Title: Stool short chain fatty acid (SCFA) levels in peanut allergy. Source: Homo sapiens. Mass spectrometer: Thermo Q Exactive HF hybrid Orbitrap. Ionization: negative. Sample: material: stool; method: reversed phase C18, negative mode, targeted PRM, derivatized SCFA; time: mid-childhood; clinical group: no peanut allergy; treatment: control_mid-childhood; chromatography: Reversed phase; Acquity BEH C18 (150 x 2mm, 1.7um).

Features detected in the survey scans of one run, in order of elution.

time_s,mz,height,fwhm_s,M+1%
461,180.931,7.2e3,2,-
461,226.901,6.0e3,8,-
461,174.916,1.3e4,2,-
461,235.864,8.6e3,2,-
461,363.889,6.7e3,16,-
462,235.990,1.5e4,13,-
462,366.888,7.1e3,45,-
462,255.822,5.7e3,11,-
462,342.826,5.7e3,23,-
462,235.963,5.1e3,6,-
462,172.868,7.2e3,61,-
462,309.880,5.4e3,34,-
463,182.988,2.3e4,51,-
463,168.030,1.2e4,25,-
463,199.899,1.0e4,10,-
463,209.919,6.6e3,23,-
463,230.900,6.0e3,41,-
463,267.887,5.9e3,19,-
463,189.053,5.7e3,28,-
463,197.043,5.2e3,3,-
463,265.851,1.1e4,62,-
463,324.909,5.8e3,3,-
463,215.010,2.7e4,3,-
464,301.031,5.4e3,34,-
464,154.898,9.4e3,8,-
464,294.983,7.8e3,15,-
464,468.898,5.7e3,5,-
464,189.113,1.0e4,23,-
464,363.870,9.1e3,12,-
464,241.039,7.4e3,2,-
464,223.028,7.1e3,2,-
464,180.813,6.3e3,12,-
464,464.880,6.2e3,40,-
464,163.039,5.8e3,9,-
464,183.913,5.8e3,31,-
464,287.045,1.1e4,2,-
464,343.894,6.9e3,28,-
464,180.912,5.6e3,10,-
465,266.079,1.9e4,3,-
465,283.069,1.2e4,4,-
465,420.215,1.0e4,3,-
465,339.912,9.8e3,21,-
465,300.063,6.9e3,2,-
465,392.870,6.4e3,31,-
465,376.164,6.0e3,3,-
465,171.102,1.7e4,29,-
465,355.894,5.3e3,7,-
466,489.831,6.4e3,40,-
466,434.874,5.3e3,3,-
466,482.878,5.8e3,10,-
467,207.837,2.1e4,63,-
467,174.914,2.3e4,7,-
467,235.862,1.5e4,9,-
467,180.929,1.1e4,7,-
467,180.812,8.5e3,27,-
467,354.896,7.1e3,3,-
467,210.930,6.3e3,5,-
467,192.932,5.2e3,33,-
467,365.890,8.3e3,2,-
467,259.920,6.4e3,8,-
467,411.856,5.7e3,25,-
468,226.111,5.8e3,4,-
468,169.086,5.6e3,7,-
469,333.895,8.8e3,60,-
469,239.015,7.0e3,14,-
469,196.944,5.4e3,6,-
469,352.059,9.7e3,3,-
469,228.964,5.9e3,18,-
469,347.067,1.8e4,3,-
469,294.986,8.8e3,19,-
469,320.048,7.9e3,2,-
469,311.169,7.7e3,13,-
469,321.090,6.8e3,3,-
469,174.915,2.2e4,2,-
469,215.010,1.9e4,2,-
469,438.875,7.7e3,19,-
469,420.861,6.8e3,60,-
469,345.865,6.4e3,7,-
469,301.176,6.2e3,2,-
469,338.160,5.1e3,2,-
469,216.937,5.1e3,12,-
470,374.907,2.4e4,179,-
470,348.990,1.4e4,3,-
470,365.178,1.1e4,3,-
470,365.890,9.3e3,2,-
470,253.097,8.8e3,4,-
470,397.022,7.5e3,3,-
470,290.073,7.0e3,3,-
470,382.058,6.1e3,2,-
470,366.093,9.9e3,3,-
470,388.075,8.4e3,3,-
470,288.076,2.4e4,3,-
470,350.988,1.1e4,3,-
470,166.014,5.1e3,6,-
471,321.121,5.2e3,2,-
471,181.016,1.1e4,11,-
471,180.813,7.3e3,9,-
471,344.980,6.2e3,8,-
471,392.847,5.8e3,27,-
472,180.931,7.1e3,3,-
